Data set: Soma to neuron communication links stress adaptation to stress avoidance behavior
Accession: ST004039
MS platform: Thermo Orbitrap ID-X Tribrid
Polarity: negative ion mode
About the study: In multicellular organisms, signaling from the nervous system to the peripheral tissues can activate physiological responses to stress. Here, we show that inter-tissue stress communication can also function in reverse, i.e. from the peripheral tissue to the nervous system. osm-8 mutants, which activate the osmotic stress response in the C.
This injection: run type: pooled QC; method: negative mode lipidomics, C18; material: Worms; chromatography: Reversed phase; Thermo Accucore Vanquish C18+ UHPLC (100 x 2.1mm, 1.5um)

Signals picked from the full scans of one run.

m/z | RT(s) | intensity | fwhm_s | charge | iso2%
333.2071 | 67 | 1.9e5 | 14 | - | -
410.2309 | 67 | 1.7e5 | 8 | - | -
321.1553 | 67 | 1.5e5 | 18 | - | -
427.0554 | 67 | 1.5e5 | 15 | - | -
493.2653 | 67 | 1.4e5 | 17 | - | -
327.2176 | 67 | 1.4e5 | 26 | - | -
289.2019 | 67 | 1.4e5 | 17 | - | -
339.0741 | 67 | 1.4e5 | 8 | - | -
373.0086 | 67 | 1.3e5 | 21 | - | -
317.9766 | 67 | 1.2e5 | 21 | - | -
373.2228 | 67 | 1.2e5 | 15 | - | -
511.2762 | 67 | 1.1e5 | 12 | - | -
353.0909 | 67 | 1.1e5 | 6 | - | -
311.2590 | 67 | 1.1e5 | 18 | - | -
474.2624 | 67 | 1.0e5 | 12 | - | -
429.1915 | 67 | 9.8e4 | 12 | - | -
527.2707 | 67 | 9.7e4 | 12 | - | -
435.2598 | 67 | 9.3e4 | 14 | - | -
383.2073 | 67 | 9.0e4 | 6 | - | -
470.1872 | 67 | 7.2e4 | 15 | - | -
291.1964 | 67 | 7.2e4 | 21 | - | -
501.2337 | 67 | 7.1e4 | 14 | - | -
523.2391 | 67 | 7.0e4 | 11 | - | -
417.2856 | 67 | 6.7e4 | 14 | - | -
441.2854 | 67 | 6.1e4 | 41 | - | -
479.2130 | 67 | 6.0e4 | 17 | - | -
416.0216 | 68 | 3.3e5 | 11 | - | -
371.1712 | 68 | 2.5e5 | 18 | - | -
297.1065 | 68 | 1.9e5 | 11 | - | -
313.2019 | 68 | 1.4e5 | 30 | - | -
301.2019 | 68 | 1.4e5 | 20 | - | -
297.2070 | 68 | 1.4e5 | 27 | - | -
463.2183 | 68 | 1.4e5 | 17 | - | -
521.2602 | 68 | 1.3e5 | 17 | - | -
535.2756 | 68 | 1.3e5 | 12 | - | -
391.0189 | 68 | 1.1e5 | 14 | - | -
490.2569 | 68 | 1.1e5 | 14 | - | -
399.2748 | 68 | 1.1e5 | 34 | - | -
275.1652 | 68 | 1.0e5 | 12 | - | -
457.2068 | 68 | 9.9e4 | 15 | - | -
441.3220 | 68 | 9.0e4 | 20 | - | -
391.2337 | 68 | 9.0e4 | 18 | - | -
271.0822 | 68 | 9.0e4 | 17 | - | -
403.1607 | 68 | 8.6e4 | 12 | - | -
493.2286 | 68 | 8.5e4 | 29 | - | -
318.1478 | 68 | 8.4e4 | 8 | - | -
497.3483 | 68 | 7.6e4 | 17 | - | -
341.1236 | 68 | 6.9e4 | 24 | - | -
389.3089 | 68 | 6.5e4 | 18 | - | -
432.2315 | 68 | 6.1e4 | 21 | - | -
390.1847 | 68 | 5.8e4 | 23 | - | -
287.1862 | 70 | 4.0e5 | 15 | - | -
315.1448 | 70 | 3.8e5 | 30 | - | -
328.1665 | 70 | 3.2e5 | 8 | - | -
263.1650 | 70 | 2.7e5 | 12 | - | -
283.1914 | 70 | 2.7e5 | 27 | - | -
445.0660 | 70 | 2.5e5 | 15 | - | -
379.1971 | 70 | 1.9e5 | 17 | - | -
333.1919 | 70 | 1.7e5 | 12 | - | -
277.1807 | 70 | 1.5e5 | 14 | - | -
389.2178 | 70 | 1.5e5 | 15 | - | -
261.1143 | 70 | 1.5e5 | 8 | - | -
253.1807 | 70 | 1.4e5 | 17 | - | -
481.2285 | 70 | 1.4e5 | 15 | - | -
533.2600 | 70 | 1.4e5 | 9 | - | -
421.2077 | 70 | 1.4e5 | 20 | - | -
471.2233 | 70 | 1.2e5 | 12 | - | -
492.9780 | 70 | 1.2e5 | 14 | - | -
489.2339 | 70 | 1.2e5 | 17 | - | -
371.2437 | 70 | 1.1e5 | 26 | - | -
341.1966 | 70 | 1.1e5 | 35 | - | -
355.2850 | 70 | 1.1e5 | 17 | - | -
503.2861 | 70 | 1.0e5 | 17 | - | -
337.1868 | 70 | 1.0e5 | 12 | - | -
250.1528 | 70 | 1.0e5 | 6 | - | -
371.2799 | 70 | 9.7e4 | 18 | - | -
397.2593 | 70 | 9.6e4 | 18 | - | -
323.2226 | 70 | 9.4e4 | 15 | - | -
507.2443 | 70 | 9.2e4 | 9 | - | -
427.2699 | 70 | 8.6e4 | 26 | - | -
473.2734 | 70 | 8.4e4 | 15 | - | -
381.0088 | 70 | 8.2e4 | 11 | - | -
413.3268 | 70 | 8.0e4 | 27 | - | -
339.2173 | 70 | 7.9e4 | 23 | - | -
559.3480 | 70 | 7.5e4 | 11 | - | -
463.2547 | 70 | 7.4e4 | 17 | - | -
346.1585 | 70 | 7.3e4 | 26 | - | -
340.2937 | 70 | 7.0e4 | 12 | - | -
483.3323 | 70 | 7.0e4 | 24 | - | -
513.3432 | 70 | 6.9e4 | 9 | - | -
551.2710 | 70 | 6.4e4 | 23 | - | -
403.2697 | 70 | 6.3e4 | 20 | - | -
613.3075 | 70 | 6.2e4 | 12 | - | -
505.2290 | 70 | 5.2e4 | 40 | - | -
435.1868 | 70 | 4.9e4 | 20 | - | -
368.0882 | 71 | 3.8e5 | 26 | 1 | -
489.2128 | 71 | 3.7e5 | 14 | 1 | -
329.1605 | 71 | 3.7e5 | 20 | - | -
311.2227 | 71 | 3.0e5 | 17 | - | -
391.1970 | 71 | 2.9e5 | 15 | - | -
492.2731 | 71 | 2.9e5 | 8 | - | -
375.2020 | 71 | 2.8e5 | 15 | 1 | -
407.1918 | 71 | 2.8e5 | 11 | - | -
535.2330 | 71 | 2.8e5 | 12 | 1 | -
335.2228 | 71 | 2.7e5 | 14 | - | -
375.1657 | 71 | 2.7e5 | 15 | - | -
447.2234 | 71 | 2.5e5 | 18 | - | -
285.2070 | 71 | 2.5e5 | 26 | - | -
321.1707 | 71 | 2.3e5 | 12 | - | -
293.0865 | 71 | 2.2e5 | 9 | - | -
415.1970 | 71 | 2.2e5 | 8 | - | -
510.2834 | 71 | 2.1e5 | 6 | - | -
435.2232 | 71 | 2.1e5 | 14 | - | -
449.2388 | 71 | 2.0e5 | 9 | - | -
395.1918 | 71 | 1.9e5 | 11 | - | -
459.2234 | 71 | 1.9e5 | 12 | - | -
433.2440 | 71 | 1.9e5 | 14 | - | -
309.2069 | 71 | 1.8e5 | 23 | - | -
343.2122 | 71 | 1.8e5 | 20 | - | -
269.1757 | 71 | 1.7e5 | 34 | - | -
359.2071 | 71 | 1.7e5 | 20 | - | -
401.1812 | 71 | 1.6e5 | 17 | - | -
405.2127 | 71 | 1.6e5 | 17 | - | -
413.2178 | 71 | 1.6e5 | 9 | - | -
517.2650 | 71 | 1.6e5 | 8 | - | -
299.0813 | 71 | 1.5e5 | 8 | - | -
251.1651 | 71 | 1.5e5 | 20 | - | -
453.2339 | 71 | 1.5e5 | 14 | - | -
377.2176 | 71 | 1.5e5 | 12 | - | -
503.2492 | 71 | 1.4e5 | 14 | - | -
336.2260 | 71 | 1.3e5 | 8 | - | -
451.0222 | 71 | 1.3e5 | 24 | - | -
315.1963 | 71 | 1.3e5 | 11 | - | -
494.2883 | 71 | 1.3e5 | 6 | - | -
547.2761 | 71 | 1.3e5 | 15 | - | -
391.1608 | 71 | 1.3e5 | 14 | - | -
317.1968 | 71 | 1.2e5 | 30 | - | -
491.2860 | 71 | 1.2e5 | 17 | - | -
395.2432 | 71 | 1.2e5 | 11 | - | -
447.2597 | 71 | 1.1e5 | 12 | - | -
283.2278 | 71 | 1.1e5 | 14 | - | -
357.2280 | 71 | 1.1e5 | 27 | - | -
450.2620 | 71 | 1.1e5 | 15 | - | -
509.2602 | 71 | 1.0e5 | 17 | - | -
451.2178 | 71 | 1.0e5 | 9 | - | -
265.1808 | 71 | 1.0e5 | 15 | - | -
272.1219 | 71 | 1.0e5 | 14 | - | -
539.2708 | 71 | 1.0e5 | 20 | - | -
339.1810 | 71 | 9.8e4 | 18 | - | -
334.1587 | 71 | 9.8e4 | 14 | - | -
501.2700 | 71 | 9.7e4 | 26 | - | -
401.2905 | 71 | 9.2e4 | 26 | - | -
451.1797 | 71 | 8.7e4 | 9 | - | -
487.2912 | 71 | 8.6e4 | 26 | - | -
387.2750 | 71 | 8.5e4 | 17 | - | -
337.2383 | 71 | 8.4e4 | 24 | - | -
401.2540 | 71 | 8.4e4 | 30 | - | -
573.2914 | 71 | 8.3e4 | 17 | - | -
399.1657 | 71 | 8.3e4 | 20 | - | -
529.3021 | 71 | 8.1e4 | 14 | - | -
567.3018 | 71 | 8.0e4 | 18 | - | -
287.2227 | 71 | 7.9e4 | 18 | - | -
421.2440 | 71 | 7.7e4 | 18 | - | -
315.2175 | 71 | 7.3e4 | 21 | - | -
436.1822 | 71 | 7.3e4 | 15 | - | -
305.1240 | 71 | 7.0e4 | 8 | - | -
429.1762 | 71 | 6.5e4 | 23 | - | -
445.2801 | 71 | 6.4e4 | 26 | - | -
353.1966 | 71 | 6.4e4 | 24 | - | -
331.1913 | 71 | 6.4e4 | 23 | - | -
274.1012 | 71 | 6.3e4 | 24 | - | -
475.2904 | 71 | 6.2e4 | 21 | - | -
353.1601 | 71 | 6.0e4 | 18 | - | -
395.2071 | 71 | 5.6e4 | 23 | - | -
301.0927 | 71 | 5.4e4 | 37 | - | -
258.1426 | 71 | 5.2e4 | 27 | - | -
418.2159 | 71 | 5.1e4 | 29 | - | -
381.2641 | 71 | 4.9e4 | 14 | - | -
448.2467 | 73 | 3.2e5 | 6 | - | -
403.1970 | 73 | 3.0e5 | 12 | 1 | -
427.2335 | 73 | 2.3e5 | 12 | - | -
291.0909 | 73 | 2.2e5 | 9 | - | -
299.1862 | 73 | 2.1e5 | 24 | - | -
431.1837 | 73 | 2.0e5 | 12 | - | -
660.3150 | 73 | 1.9e5 | 8 | - | -
489.2697 | 73 | 1.6e5 | 9 | - | -
505.2650 | 73 | 1.6e5 | 11 | - | -
311.1862 | 73 | 1.5e5 | 12 | - | -
291.1447 | 73 | 1.4e5 | 20 | - | -
531.2812 | 73 | 1.4e5 | 14 | - | -
325.2019 | 73 | 1.3e5 | 20 | - | -
469.2287 | 73 | 1.3e5 | 17 | - | -
487.2542 | 73 | 1.2e5 | 18 | - | -
369.3008 | 73 | 1.2e5 | 20 | - | -
476.1920 | 73 | 1.2e5 | 12 | - | -
339.2536 | 73 | 1.1e5 | 14 | - | -
471.2597 | 73 | 1.1e5 | 20 | - | -
549.2914 | 73 | 1.0e5 | 15 | - | -
545.2964 | 73 | 9.8e4 | 17 | - | -
531.3171 | 73 | 9.7e4 | 14 | - | -
